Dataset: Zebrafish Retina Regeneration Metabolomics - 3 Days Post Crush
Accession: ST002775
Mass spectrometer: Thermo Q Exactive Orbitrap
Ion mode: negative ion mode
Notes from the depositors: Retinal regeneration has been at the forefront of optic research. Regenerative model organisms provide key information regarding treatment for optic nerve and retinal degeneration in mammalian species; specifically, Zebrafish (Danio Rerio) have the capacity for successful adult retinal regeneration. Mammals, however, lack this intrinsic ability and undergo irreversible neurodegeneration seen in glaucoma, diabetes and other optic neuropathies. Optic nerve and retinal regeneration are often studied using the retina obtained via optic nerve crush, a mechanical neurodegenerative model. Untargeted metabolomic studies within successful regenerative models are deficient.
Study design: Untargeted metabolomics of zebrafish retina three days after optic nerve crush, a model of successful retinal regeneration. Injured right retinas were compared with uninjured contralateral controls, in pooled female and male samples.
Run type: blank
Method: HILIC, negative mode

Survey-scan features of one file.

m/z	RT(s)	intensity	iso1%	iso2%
163.076	679	2.6e4	-	-
254.907	679	2.0e4	-	-
151.061	679	1.9e4	-	-
212.929	680	3.3e4	-	-
134.865	680	3.2e4	-	-
211.929	681	7.5e4	-	-
364.890	681	4.0e4	-	-
293.933	681	2.8e4	-	-
158.072	681	2.3e4	-	-
168.986	681	1.9e4	-	-
238.836	682	8.9e4	-	-
287.912	682	4.7e4	-	-
366.823	682	4.2e4	-	-
176.895	682	3.8e4	-	-
526.804	682	3.0e4	-	-
208.098	682	2.6e4	-	-
334.874	682	2.6e4	-	-
527.802	682	2.0e4	-	-
101.023	683	2.1e5	-	-
368.872	683	1.7e5	-	-
352.859	683	8.8e4	23	-
396.932	683	7.8e4	-	-
193.911	683	3.2e4	-	-
258.975	683	3.1e4	-	-
367.875	683	2.9e4	-	-
449.825	683	2.6e4	-	-
349.864	684	1.5e5	-	-
414.888	684	7.4e4	-	-
320.840	684	3.9e4	-	-
155.946	684	3.0e4	-	-
268.902	684	2.7e4	-	-
221.082	684	2.3e4	-	-
147.029	685	4.7e4	-	-
194.910	685	4.6e4	-	-
426.790	685	4.5e4	-	-
159.893	685	3.1e4	-	-
389.857	685	2.6e4	-	-
504.767	685	2.1e4	-	-
474.855	686	6.4e4	-	-
197.155	686	4.5e4	-	-
450.822	686	4.4e4	-	-
247.171	686	2.7e4	-	-
427.842	687	6.9e4	-	-
426.844	687	4.2e4	-	-
269.213	687	3.2e4	-	-
180.956	687	3.1e4	-	-
367.821	687	2.3e4	-	-
116.021	687	2.3e4	-	-
218.964	688	2.7e4	-	-
254.962	689	2.2e5	-	-
452.873	689	7.1e4	-	-
376.892	689	5.0e4	-	-
147.029	689	3.9e4	-	-
428.786	689	3.5e4	-	-
586.771	689	3.2e4	-	-
429.839	689	3.1e4	-	-
255.961	689	2.5e4	-	-
412.826	689	2.4e4	-	-
372.867	691	1.0e5	26	-
448.847	691	4.9e4	-	-
232.919	691	3.2e4	-	-
572.807	692	1.2e5	38	32
392.852	692	6.5e4	-	-
125.024	692	3.0e4	-	-
212.929	692	2.4e4	-	-
494.830	693	9.8e4	-	-
513.839	693	5.4e4	-	-
654.811	693	4.1e4	-	-
508.814	693	3.3e4	-	-
166.012	693	3.1e4	-	-
252.885	693	2.6e4	-	-
88.003	693	2.3e4	-	-
133.076	694	1.2e5	-	-
430.837	694	8.4e4	-	-
116.914	694	6.1e4	-	-
136.936	694	3.5e4	-	-
534.822	694	3.4e4	-	-
254.883	694	3.2e4	-	-
159.893	694	3.1e4	-	-
311.957	694	2.5e4	-	-
87.720	694	2.4e4	-	-
166.993	694	2.4e4	-	-
470.829	695	1.0e5	-	-
514.837	695	4.5e4	-	-
452.819	695	3.7e4	-	-
300.913	695	2.3e4	-	-
512.840	696	1.9e5	-	-
410.818	696	4.2e4	-	-
495.829	696	3.5e4	-	-
632.829	696	3.3e4	-	-
294.889	697	2.1e5	-	-
290.884	697	7.2e4	-	-
314.874	697	3.7e4	-	-
211.931	697	2.7e4	-	-
431.836	697	2.7e4	-	-
208.098	697	2.6e4	-	-
370.924	698	1.7e5	26	-
350.851	698	8.7e4	-	-
314.806	698	2.9e4	-	-
334.994	698	2.8e4	-	-
